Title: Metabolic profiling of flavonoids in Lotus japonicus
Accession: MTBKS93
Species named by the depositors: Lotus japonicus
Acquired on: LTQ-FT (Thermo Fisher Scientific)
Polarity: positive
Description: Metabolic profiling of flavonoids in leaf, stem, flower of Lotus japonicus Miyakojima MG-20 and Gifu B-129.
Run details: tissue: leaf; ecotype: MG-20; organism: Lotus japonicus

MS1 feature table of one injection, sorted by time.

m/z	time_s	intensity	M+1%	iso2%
605.644	1990	1.6e4	56	-
595.197	1990	1.4e4	44	-
1242.236	1990	9.0e3	-	-
606.658	1990	7.3e3	106	-
595.215	1990	6.9e3	53	-
217.058	1990	6.7e3	-	-
1255.235	1991	1.9e4	54	-
446.137	1991	1.5e4	-	-
595.125	1991	1.4e4	34	-
595.202	1991	8.7e3	-	-
1189.273	1991	7.8e3	-	-
595.211	1991	6.6e3	55	-
1203.439	1992	2.2e4	-	-
633.121	1992	1.7e4	-	-
626.122	1992	1.7e4	56	-
308.574	1992	1.6e4	-	-
1191.330	1992	1.5e4	-	-
672.133	1992	9.7e3	-	-
1228.283	1992	8.8e3	-	-
1205.447	1992	8.5e3	-	-
403.766	1992	7.6e3	-	-
1210.304	1992	6.7e3	-	-
1250.237	1992	6.2e3	-	-
622.126	1993	2.6e4	24	-
674.130	1993	1.7e4	24	-
308.575	1993	1.5e4	-	-
627.121	1993	1.2e4	-	-
697.161	1993	1.1e4	-	-
1246.251	1993	7.6e3	-	-
1206.297	1993	7.2e3	-	-
1107.493	1993	6.8e3	76	-
308.000	1994	2.0e4	-	-
621.622	1994	6.2e3	-	-
358.087	1995	1.6e4	24	-
679.118	1995	9.4e3	-	-
607.202	1996	9.8e3	-	-
311.995	1996	6.2e3	-	-
871.249	1997	9.0e3	-	-
1111.341	1997	6.5e3	-	-
642.239	1998	1.3e4	41	-
703.085	1998	8.0e3	-	-
235.180	1999	2.1e4	-	-
347.168	1999	7.6e3	-	-
658.234	2001	7.9e3	40	-
541.281	2002	7.0e3	-	-
570.218	2002	6.4e3	-	-
559.181	2003	8.7e3	25	-
405.208	2004	7.9e3	-	-
405.459	2004	6.4e3	-	-
304.641	2008	7.8e3	-	-
308.000	2009	1.6e4	-	-
304.640	2012	7.8e3	-	-
540.612	2013	1.0e4	-	-
562.341	2014	7.4e3	45	-
379.038	2014	6.6e3	-	-
638.301	2016	6.1e3	-	-
540.947	2017	1.0e4	-	-
304.641	2017	8.5e3	-	-
309.997	2018	1.4e4	17	-
781.832	2020	6.9e3	-	-
405.459	2020	6.2e3	-	-
855.255	2023	9.3e3	41	-
423.126	2024	1.2e4	17	-
869.270	2024	9.9e3	41	-
418.171	2024	7.6e3	-	-
638.266	2024	6.8e3	-	-
235.180	2026	2.3e4	-	-
249.206	2026	2.1e4	17	-
843.218	2027	9.8e3	-	-
309.997	2028	1.7e4	-	-
786.302	2028	9.6e3	47	-
311.995	2028	9.2e3	-	-
668.276	2028	8.5e3	-	-
304.642	2028	7.4e3	36	-
562.341	2028	6.8e3	-	-
679.118	2029	1.1e4	-	-
308.574	2030	1.4e4	-	-
433.103	2030	1.0e4	-	-
703.085	2030	8.3e3	-	-
622.126	2032	2.3e4	62	-
1203.439	2032	1.5e4	78	-
619.154	2032	1.2e4	-	-
1051.228	2032	1.0e4	64	-
911.188	2032	9.2e3	95	-
606.143	2032	7.0e3	65	-
308.572	2032	7.0e3	-	-
1253.236	2033	2.4e4	-	-
674.130	2033	1.8e4	-	-
595.123	2033	1.7e4	28	-
672.133	2033	1.5e4	-	-
287.055	2033	1.4e4	-	-
1191.330	2033	1.3e4	-	-
676.128	2033	1.0e4	-	-
595.220	2033	7.4e3	48	-
1211.222	2033	7.4e3	-	-
817.989	2033	2.0e4	-	-
309.998	2033	1.5e4	-	-
820.979	2033	1.2e4	-	-
595.104	2033	6.9e3	-	-
606.162	2034	1.2e4	-	-
598.161	2034	9.5e3	-	-
298.585	2035	2.1e4	-	-
741.224	2035	1.3e4	40	-
380.032	2035	1.3e4	-	-
592.675	2035	1.2e4	-	-
216.557	2036	1.3e4	25	-
814.964	2036	7.5e3	-	-
235.180	2037	2.4e4	-	-
595.200	2037	1.2e4	-	-
216.556	2037	1.1e4	30	-
480.984	2037	1.1e4	-	-
1206.350	2037	9.3e3	-	-
298.091	2037	7.9e3	-	-
816.961	2037	7.0e3	-	-
216.555	2037	6.4e3	-	-
1190.327	2038	2.2e4	-	-
596.200	2038	1.0e4	-	-
605.644	2039	1.5e4	42	-
1227.279	2039	1.3e4	74	-
403.769	2039	7.2e3	63	-
482.981	2039	6.6e3	-	-
308.001	2040	1.7e4	-	-
403.776	2040	6.1e3	73	-
249.206	2041	2.2e4	-	-
1209.801	2041	1.7e4	-	-
1254.237	2041	1.6e4	112	80
626.122	2041	1.4e4	47	-
633.122	2041	1.4e4	-	-
1210.301	2041	1.0e4	-	-
889.176	2041	1.0e4	-	-
918.130	2041	1.0e4	-	-
478.987	2041	9.4e3	-	-
403.773	2041	7.2e3	-	-
1208.748	2041	7.1e3	-	-
1243.188	2041	6.4e3	-	-
807.236	2042	1.6e4	93	-
308.575	2042	1.4e4	23	-
912.723	2042	1.4e4	-	-
595.125	2042	8.8e3	-	-
648.077	2042	8.1e3	-	-
617.134	2043	2.6e4	32	-
703.085	2043	9.8e3	-	-
705.081	2043	6.3e3	-	-
835.226	2044	1.4e4	-	-
510.157	2044	1.0e4	75	-
815.221	2044	7.7e3	-	-
1107.493	2045	8.1e3	147	-
309.998	2046	1.7e4	-	-
358.086	2046	1.1e4	30	-
679.118	2046	9.5e3	-	-
405.459	2046	7.6e3	-	-
478.192	2048	7.3e3	-	-
631.800	2049	9.4e3	49	-
304.642	2049	6.1e3	-	-
465.100	2050	1.3e4	-	-
963.275	2050	1.0e4	-	-
304.641	2050	8.4e3	-	-
379.038	2050	8.1e3	-	-
249.206	2051	1.9e4	-	-
309.997	2053	1.6e4	-	-
405.208	2053	7.5e3	-	-
964.279	2053	6.3e3	-	-
235.180	2054	2.2e4	15	-
949.259	2056	9.5e3	52	-
321.144	2057	1.5e4	-	-
871.286	2057	1.3e4	46	-
540.612	2057	1.2e4	-	-
1023.295	2057	6.6e3	-	-
586.253	2059	9.0e3	-	-
405.210	2059	7.7e3	41	-
309.998	2060	1.8e4	-	-
625.176	2060	9.7e3	31	-
308.000	2061	1.7e4	-	-
754.275	2061	6.5e3	-	-
739.257	2062	1.7e4	35	-
449.108	2062	1.5e4	-	-
742.226	2062	6.3e3	-	-
304.642	2064	7.4e3	32	-
295.092	2065	1.4e4	21	-
490.228	2066	1.4e4	37	-
495.183	2066	7.0e3	-	-
304.641	2067	8.5e3	28	-
510.218	2067	8.2e3	-	-
492.244	2073	1.3e4	35	-
249.206	2073	2.0e4	-	-
497.199	2073	9.4e3	31	-
411.140	2074	2.6e4	18	-
433.122	2075	1.0e4	-	-
428.166	2075	9.1e3	-	-
370.612	2077	2.4e4	29	-
370.608	2077	1.0e4	66	-
811.139	2077	7.1e3	-	-
786.302	2077	6.3e3	-	-
247.077	2077	6.1e3	-	-
235.180	2078	2.0e4	-	-
308.000	2078	1.6e4	-	-
834.987	2081	1.3e4	-	-
1043.732	2081	1.1e4	-	-
927.651	2081	1.0e4	-	-
709.748	2081	8.8e3	-	-
1043.983	2081	8.8e3	-	-
1192.406	2081	7.1e3	-	-
759.444	2082	1.6e4	-	-
710.123	2082	7.6e3	-	-
466.632	2082	6.6e3	67	-
308.000	2083	1.7e4	16	93
927.985	2084	2.1e4	-	-
867.001	2084	1.5e4	-	-
1011.166	2084	9.9e3	-	-
377.041	2084	6.7e3	-	-
293.566	2084	6.1e3	48	-
955.247	2085	2.1e4	52	-
283.077	2085	1.6e4	26	-
674.558	2085	1.2e4	-	-
758.626	2085	1.1e4	60	-
674.447	2085	1.1e4	-	-
674.130	2085	8.6e3	-	-
709.873	2085	8.6e3	-	-
709.998	2085	7.3e3	-	-
674.335	2085	7.0e3	-	-
928.319	2085	6.6e3	-	-
596.112	2085	6.1e3	-	-
1183.221	2086	2.0e4	60	41
592.115	2086	1.8e4	51	-
758.752	2086	1.4e4	148	-
1148.275	2086	1.3e4	127	-
433.106	2086	1.2e4	18	-
603.111	2086	1.0e4	-	-
1129.302	2086	1.0e4	67	-
1043.607	2086	9.7e3	-	-
835.488	2086	9.4e3	-	-
577.079	2086	9.3e3	-	-
649.108	2086	8.8e3	-	-
575.634	2086	8.2e3	80	-
815.991	2086	7.3e3	-	-
758.501	2086	7.3e3	122	-
672.133	2086	6.9e3	-	-
597.109	2086	6.9e3	-	-
817.988	2086	6.6e3	-	-
575.643	2087	1.8e4	51	-
866.858	2087	1.3e4	-	-
1191.216	2087	1.2e4	64	59
1011.333	2087	1.2e4	-	-
1043.357	2087	1.1e4	-	-
293.569	2087	9.2e3	23	-
867.287	2087	8.9e3	-	-
928.097	2087	7.9e3	-	-
1430.348	2087	6.7e3	117	-
835.188	2087	1.8e4	-	-
1173.427	2087	1.3e4	77	-
674.669	2087	1.3e4	-	-
963.276	2087	1.1e4	43	-
343.081	2087	1.0e4	-	-
697.197	2087	9.0e3	-	-
1167.258	2087	7.3e3	-	-
758.877	2087	7.3e3	-	-
835.416	2087	6.9e3	-	-
466.635	2087	6.9e3	-	-
282.583	2087	6.2e3	42	-
835.288	2088	2.3e4	-	-
927.763	2088	1.5e4	-	-
759.080	2088	1.1e4	-	-
1192.692	2088	1.0e4	-	-
1146.329	2088	8.5e3	-	-
835.087	2089	2.2e4	51	-
759.353	2089	1.7e4	-	-
759.535	2089	1.3e4	-	-
867.144	2089	8.9e3	-	-
810.996	2089	8.5e3	-	-
1015.268	2091	1.1e4	54	-
834.887	2091	1.0e4	126	-
1181.294	2091	9.3e3	39	-
1192.549	2091	7.7e3	-	-
927.540	2091	7.5e3	-	-
311.995	2091	6.5e3	-	-
309.998	2091	1.7e4	-	-
451.121	2091	1.4e4	-	-
687.529	2091	7.6e3	-	-
687.362	2091	7.1e3	110	-
1043.858	2092	1.4e4	-	-
1043.481	2092	9.5e3	-	-
617.147	2092	6.9e3	-	-
927.874	2093	8.5e3	101	-
249.206	2094	1.9e4	-	-
903.254	2094	1.4e4	42	-
759.171	2094	1.4e4	-	-
696.074	2095	8.0e3	-	-
309.997	2097	1.6e4	-	-
308.000	2097	1.7e4	-	-
703.148	2097	6.4e3	-	-
549.254	2099	2.1e4	23	-
571.236	2099	1.1e4	-	-
823.195	2100	1.4e4	31	-
575.233	2101	1.6e4	28	-
831.189	2101	1.1e4	46	60
813.240	2101	8.6e3	-	-
404.115	2101	7.8e3	-	-
375.633	2101	6.3e3	38	-
395.630	2101	6.3e3	44	-
542.208	2102	2.7e4	22	-
235.180	2102	2.1e4	-	-
393.152	2102	1.2e4	32	-
1129.338	2102	1.0e4	71	-
807.221	2102	8.8e3	39	-
733.254	2102	7.1e3	34	-
393.148	2102	6.2e3	62	-
547.163	2103	1.1e4	24	-
927.762	2103	1.1e4	-	-
249.206	2104	2.2e4	16	-
539.233	2105	1.2e4	23	-
759.626	2105	6.4e3	-	-
235.180	2106	2.0e4	16	-
308.000	2108	1.6e4	16	109
249.206	2109	1.9e4	-	-
955.246	2109	1.0e4	44	-
308.000	2111	1.6e4	15	-
319.079	2111	8.0e3	-	-
297.094	2111	6.9e3	-	-
370.612	2112	2.6e4	28	-
249.206	2112	1.7e4	-	-
370.608	2112	1.2e4	76	-
655.198	2112	1.0e4	44	-
686.178	2112	8.2e3	-	-
381.603	2112	6.6e3	31	-
298.100	2112	6.3e3	-	-
1075.259	2113	9.1e3	47	-
405.210	2113	7.4e3	38	-
304.642	2114	8.3e3	-	-
943.194	2115	1.6e4	46	-
646.098	2115	1.5e4	-	-
951.189	2115	7.7e3	-	-
1149.315	2115	6.1e3	-	-
1127.333	2116	1.1e4	66	-
405.208	2116	9.8e3	29	-
405.459	2116	7.4e3	-	-
235.180	2117	2.3e4	13	-
617.144	2117	1.8e4	36	-
1025.309	2117	1.0e4	42	-
717.127	2118	8.3e3	-	-
316.070	2118	6.3e3	-	-
311.994	2118	6.2e3	-	-
928.225	2119	1.3e4	-	-
347.573	2119	6.6e3	29	-
308.000	2120	1.8e4	-	-
309.998	2120	1.6e4	-	-
319.079	2120	1.2e4	-	-
615.168	2121	1.9e4	31	10
1129.338	2121	1.4e4	63	26
637.150	2122	1.6e4	29	-
350.144	2122	1.6e4	-	-
372.126	2122	6.6e3	-	-
400.037	2122	6.3e3	-	-
631.133	2123	2.0e4	31	-
587.137	2123	1.9e4	-	-
659.095	2123	1.1e4	-	-
314.123	2124	9.1e3	-	-
249.206	2125	1.7e4	-	-
379.038	2125	7.0e3	-	-
321.144	2127	9.9e3	-	-
417.173	2129	7.6e3	-	-
309.998	2132	1.9e4	-	-
308.000	2132	1.8e4	-	-
621.179	2132	1.3e4	29	-
395.191	2132	8.3e3	-	-
639.203	2132	7.3e3	-	-
829.349	2133	2.2e4	44	-
1059.296	2134	1.4e4	61	-
810.893	2135	1.1e4	-	-
802.276	2135	7.3e3	-	-
538.228	2137	1.7e4	27	-
610.213	2137	1.4e4	32	-
543.184	2137	6.8e3	-	-
575.176	2137	6.2e3	-	-
503.191	2138	1.8e4	38	-
1153.427	2138	1.2e4	-	-
509.180	2138	8.3e3	-	-
351.574	2139	1.3e4	30	-
937.037	2139	8.6e3	-	-
719.113	2139	7.6e3	-	-
1249.630	2139	7.3e3	-	-
1070.897	2140	2.7e4	-	-
735.085	2140	2.0e4	41	-
700.139	2140	1.7e4	92	-
1399.271	2140	1.4e4	53	29
1249.213	2140	1.3e4	-	-
433.113	2140	9.4e3	-	-
1362.594	2140	9.2e3	-	-
725.130	2140	6.8e3	-	-
1361.324	2141	1.8e4	63	-
341.082	2141	1.5e4	32	-
743.080	2141	1.5e4	31	52
1415.243	2141	1.2e4	66	41
380.573	2141	1.1e4	40	-
1289.439	2141	8.3e3	77	-
719.122	2141	7.9e3	-	-
227.391	2141	6.3e3	-	-
997.485	2141	6.2e3	-	-
1153.350	2142	2.1e4	-	-
1153.118	2142	1.3e4	-	-
351.575	2142	1.2e4	33	-
